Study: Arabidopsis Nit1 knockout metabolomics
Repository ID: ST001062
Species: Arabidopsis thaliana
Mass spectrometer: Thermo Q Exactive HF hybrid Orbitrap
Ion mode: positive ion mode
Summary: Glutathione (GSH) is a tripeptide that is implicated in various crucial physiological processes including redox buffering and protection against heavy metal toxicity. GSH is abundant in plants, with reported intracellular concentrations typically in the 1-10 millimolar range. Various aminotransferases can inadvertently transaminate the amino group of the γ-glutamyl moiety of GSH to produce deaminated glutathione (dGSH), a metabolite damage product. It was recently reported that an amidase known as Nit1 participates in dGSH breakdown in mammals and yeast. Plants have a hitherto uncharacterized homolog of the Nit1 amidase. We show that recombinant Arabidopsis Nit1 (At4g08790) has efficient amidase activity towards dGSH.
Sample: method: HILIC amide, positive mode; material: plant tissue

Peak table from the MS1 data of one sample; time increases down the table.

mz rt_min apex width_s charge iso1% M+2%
144.066 4.51 5.7e6 4 1 6 -
126.055 4.51 2.4e6 5 1 7 -
130.159 4.55 3.2e6 26 1 10 -
317.064 4.56 1.5e6 6 1 12 7
282.098 4.56 1.3e6 7 1 15 -
343.176 4.57 1.8e6 5 1 18 -
166.072 4.58 2.5e6 7 1 8 -
130.159 4.60 3.6e6 14 - - -
279.108 4.60 1.9e6 8 1 11 -
280.139 4.60 1.8e6 9 1 11 -
117.055 4.60 1.5e6 8 - - -
308.132 4.60 9.8e5 6 1 22 -
296.134 4.63 7.8e6 7 1 12 -
118.065 4.63 2.3e6 3 - - -
87.081 4.63 2.1e6 5 - - -
221.121 4.63 1.6e6 5 1 14 -
150.078 4.63 1.5e6 8 - - -
267.144 4.64 7.7e6 6 - - -
284.171 4.64 6.5e6 8 - - -
144.982 4.64 5.0e6 9 - - -
379.096 4.64 3.9e6 4 1 18 5
361.197 4.64 2.3e6 9 - - -
436.123 4.64 1.2e6 11 - - -
181.053 4.64 1.1e6 5 - - -
579.535 4.64 1.0e6 6 - - -
162.055 4.66 3.6e6 5 - - -
138.128 4.66 3.5e6 7 1 9 -
230.139 4.66 2.4e6 24 - - -
87.081 4.66 2.4e6 2 1 6 -
233.059 4.66 1.9e6 4 - - -
378.176 4.66 1.4e6 9 - - -
219.102 4.66 1.2e6 7 1 13 -
318.155 4.66 1.2e6 6 - - -
197.081 4.66 1.1e6 5 - - -
294.119 4.66 1.1e6 7 - - -
225.112 4.66 1.1e6 5 - - -
97.029 4.66 9.9e5 5 - - -
404.192 4.67 5.9e6 5 1 22 4
130.050 4.67 5.5e6 50 - - -
144.982 4.67 5.1e6 9 - - -
218.103 4.67 3.0e6 7 1 9 10
145.050 4.67 2.2e6 5 1 7 12
400.161 4.67 1.9e6 9 - - -
85.028 4.67 1.7e6 5 - - -
259.079 4.67 1.6e6 4 - - -
275.053 4.67 1.6e6 4 1 9 -
319.079 4.67 1.3e6 5 1 15 -
180.087 4.67 1.3e6 4 - - -
210.061 4.67 2.6e6 4 - - -
99.044 4.69 4.7e6 4 1 7 -
278.124 4.69 2.9e6 7 1 12 -
224.092 4.69 2.5e6 9 - - -
306.101 4.69 2.1e6 9 - - -
237.097 4.69 2.1e6 5 1 7 -
478.124 4.69 2.0e6 10 - - -
366.212 4.69 1.9e6 5 1 19 -
503.322 4.69 1.7e6 5 1 28 -
163.060 4.69 1.2e6 5 - - -
261.097 4.69 1.1e6 5 - - -
386.108 4.69 1.4e6 6 - - -
348.202 4.72 3.1e6 14 - - -
377.175 4.72 2.4e6 4 - - -
540.244 4.72 2.3e6 8 - - -
186.149 4.72 1.2e6 13 - - -
353.175 4.72 1.1e6 4 - - -
88.076 4.73 4.1e6 12 - - -
116.079 4.73 1.3e6 6 - - -
464.280 4.73 1.7e6 4 1 23 -
487.212 4.73 1.3e6 4 1 28 -
118.082 4.75 5.7e6 5 - - -
100.076 4.76 9.1e6 14 - - -
409.177 4.76 1.0e6 3 - - -
399.217 4.76 4.4e6 3 1 18 -
117.062 4.76 1.3e6 4 - - -
267.098 4.77 3.2e6 4 - - -
142.086 4.77 3.2e6 6 1 9 -
293.099 4.77 2.5e6 5 1 14 7
343.296 4.77 1.5e6 4 - - -
286.129 4.77 1.2e6 8 - - -
299.053 4.79 1.1e6 4 - - -
305.121 4.79 7.0e6 5 1 12 -
321.095 4.79 5.4e6 5 1 11 -
392.074 4.79 1.9e6 4 1 20 -
104.086 4.79 1.7e6 2 - - -
328.197 4.79 1.5e6 5 - - -
387.142 4.79 1.1e6 4 - - -
200.092 4.79 1.1e6 3 - - -
137.046 4.80 2.3e6 5 - - -
376.101 4.80 1.0e6 4 - - -
121.086 4.81 4.0e6 6 - - -
199.189 4.81 1.4e6 102 - - -
104.100 4.81 3.5e6 7 - - -
104.127 4.81 3.2e6 2 - - -
425.121 4.83 5.3e6 6 1 26 -
570.219 4.83 2.7e6 6 1 23 -
60.081 4.83 2.3e6 9 - - -
409.147 4.83 2.1e6 3 - - -
352.160 4.83 1.6e6 8 - - -
350.145 4.83 1.4e6 6 - - -
171.065 4.83 1.3e6 10 - - -
